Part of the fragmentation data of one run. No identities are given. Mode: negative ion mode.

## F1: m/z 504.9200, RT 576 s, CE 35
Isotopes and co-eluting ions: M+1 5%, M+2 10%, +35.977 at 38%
strong (>30%): 389.945 388.992 274.984 391.018 387.896
medium (5-30%): 274.023 273.077 276.027 277.110

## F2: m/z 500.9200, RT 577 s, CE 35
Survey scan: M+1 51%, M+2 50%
strong (>30%): 386.921 272.989

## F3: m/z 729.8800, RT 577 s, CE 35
strong (>30%): 614.815 500.902 615.790
medium (5-30%): 501.901 386.986 272.976
weak (<5%): 388.092

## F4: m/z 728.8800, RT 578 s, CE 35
strong (>30%): 614.814 500.879
medium (5-30%): 387.033 273.012

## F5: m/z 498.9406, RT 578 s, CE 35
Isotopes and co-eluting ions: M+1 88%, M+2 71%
strong (>30%): 386.902 272.951

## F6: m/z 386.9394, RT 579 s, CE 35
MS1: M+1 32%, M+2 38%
strong (>30%): 272.945

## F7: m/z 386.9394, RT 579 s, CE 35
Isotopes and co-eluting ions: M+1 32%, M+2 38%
strong (>30%): 272.979 273.973

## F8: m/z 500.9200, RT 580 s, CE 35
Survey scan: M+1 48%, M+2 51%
strong (>30%): 387.001 273.039

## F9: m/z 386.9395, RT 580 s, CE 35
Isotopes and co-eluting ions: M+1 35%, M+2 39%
strong (>30%): 272.942

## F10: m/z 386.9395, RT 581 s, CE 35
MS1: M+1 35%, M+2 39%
strong (>30%): 272.963 273.981

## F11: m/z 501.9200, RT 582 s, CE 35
strong (>30%): 386.966 273.043 387.899
medium (5-30%): 274.095

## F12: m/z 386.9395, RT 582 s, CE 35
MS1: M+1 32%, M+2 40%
strong (>30%): 272.977 273.970

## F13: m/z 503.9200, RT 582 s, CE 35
strong (>30%): 388.993 389.944 388.157 274.993 273.016
medium (5-30%): 387.011 274.086 276.073

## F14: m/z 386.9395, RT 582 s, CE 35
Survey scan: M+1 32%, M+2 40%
strong (>30%): 274.017 275.027 273.018

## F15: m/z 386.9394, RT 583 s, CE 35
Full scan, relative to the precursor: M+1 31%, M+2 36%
strong (>30%): 274.959 274.003 272.972

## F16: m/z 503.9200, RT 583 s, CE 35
strong (>30%): 388.980 275.035 273.008
medium (5-30%): 388.048 389.882 387.000 274.077 276.045

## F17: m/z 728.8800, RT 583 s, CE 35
strong (>30%): 614.814 500.915
medium (5-30%): 386.924 272.960

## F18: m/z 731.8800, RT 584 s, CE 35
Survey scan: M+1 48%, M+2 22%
strong (>30%): 616.864 502.931 617.797 616.059
medium (5-30%): 500.891 501.921 504.050 614.877 386.999 273.009 389.016 275.043 388.109

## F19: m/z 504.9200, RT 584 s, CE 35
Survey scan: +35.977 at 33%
strong (>30%): 389.968 388.992 390.938 274.989 388.170 274.112
medium (5-30%): 273.017 276.003 277.029
weak (<5%): 387.228

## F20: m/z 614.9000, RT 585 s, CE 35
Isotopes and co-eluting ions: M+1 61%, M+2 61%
strong (>30%): 500.868
medium (5-30%): 387.020 272.957

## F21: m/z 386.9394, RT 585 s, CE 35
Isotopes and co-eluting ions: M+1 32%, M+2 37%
strong (>30%): 274.018 273.075 274.969

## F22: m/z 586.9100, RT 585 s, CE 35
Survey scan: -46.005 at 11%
strong (>30%): 540.883
weak (<5%): 427.069

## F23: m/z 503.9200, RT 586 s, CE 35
strong (>30%): 388.973
medium (5-30%): 274.981 389.999 273.003 388.011 386.961 273.986 276.027

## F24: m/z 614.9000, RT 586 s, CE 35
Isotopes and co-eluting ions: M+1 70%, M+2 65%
strong (>30%): 500.891
medium (5-30%): 386.956 272.979

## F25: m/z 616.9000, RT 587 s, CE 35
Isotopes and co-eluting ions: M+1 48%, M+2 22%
strong (>30%): 502.880 501.952 500.992
medium (5-30%): 386.992 388.083 389.054 273.012
weak (<5%): 274.027

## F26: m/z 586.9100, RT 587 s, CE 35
strong (>30%): 540.823
medium (5-30%): 426.990
weak (<5%): 473.021

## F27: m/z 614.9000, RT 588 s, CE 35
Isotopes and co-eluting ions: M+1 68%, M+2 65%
strong (>30%): 500.846
medium (5-30%): 386.938 273.035

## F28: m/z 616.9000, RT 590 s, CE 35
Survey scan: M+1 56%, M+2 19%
strong (>30%): 501.999 502.903 500.981
medium (5-30%): 387.023 387.962 389.064 273.004

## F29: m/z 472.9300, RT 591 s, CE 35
strong (>30%): 426.982

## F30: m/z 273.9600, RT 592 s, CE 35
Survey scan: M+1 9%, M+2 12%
strong (>30%): 158.949
medium (5-30%): 159.931 228.912 229.981
weak (<5%): 114.940

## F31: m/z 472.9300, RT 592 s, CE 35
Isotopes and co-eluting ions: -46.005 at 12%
strong (>30%): 426.959

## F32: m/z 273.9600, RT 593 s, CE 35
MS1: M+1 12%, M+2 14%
strong (>30%): 158.952
medium (5-30%): 160.039 228.918 229.953
weak (<5%): 114.941

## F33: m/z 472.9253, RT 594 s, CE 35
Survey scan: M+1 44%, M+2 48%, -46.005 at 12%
strong (>30%): 427.030

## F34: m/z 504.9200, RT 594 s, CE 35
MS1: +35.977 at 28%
strong (>30%): 389.920 389.007 390.986 275.030 388.146 274.026
medium (5-30%): 272.985 276.052 277.014 387.151

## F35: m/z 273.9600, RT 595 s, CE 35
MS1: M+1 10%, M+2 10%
strong (>30%): 158.935
medium (5-30%): 159.928 228.999 229.993
weak (<5%): 114.978

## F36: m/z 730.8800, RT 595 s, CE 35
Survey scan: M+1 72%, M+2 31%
strong (>30%): 616.808 615.825 501.945 502.995 500.919 614.846
medium (5-30%): 386.958 273.066 389.065 388.015
weak (<5%): 273.972

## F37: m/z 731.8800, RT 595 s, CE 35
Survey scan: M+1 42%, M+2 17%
strong (>30%): 616.865 502.921 617.881
medium (5-30%): 616.062 501.936 503.970 500.875 614.886 273.060 386.888 388.965
weak (<5%): 387.946 275.047

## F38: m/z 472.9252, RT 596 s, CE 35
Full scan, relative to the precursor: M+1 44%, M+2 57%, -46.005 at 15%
strong (>30%): 428.980
medium (5-30%): 428.011

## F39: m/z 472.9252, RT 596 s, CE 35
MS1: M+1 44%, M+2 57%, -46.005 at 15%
strong (>30%): 428.073
medium (5-30%): 427.157

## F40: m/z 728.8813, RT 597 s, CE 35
strong (>30%): 616.834 615.812 501.911 502.890 500.908 614.820
medium (5-30%): 386.915 273.010 387.998 389.026
weak (<5%): 274.008

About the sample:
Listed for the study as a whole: food metagenome, blank sample
Acquired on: LTQ-FT (Thermo Fisher Scientific)
This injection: organism: food metagenome; food: Tofu
Study: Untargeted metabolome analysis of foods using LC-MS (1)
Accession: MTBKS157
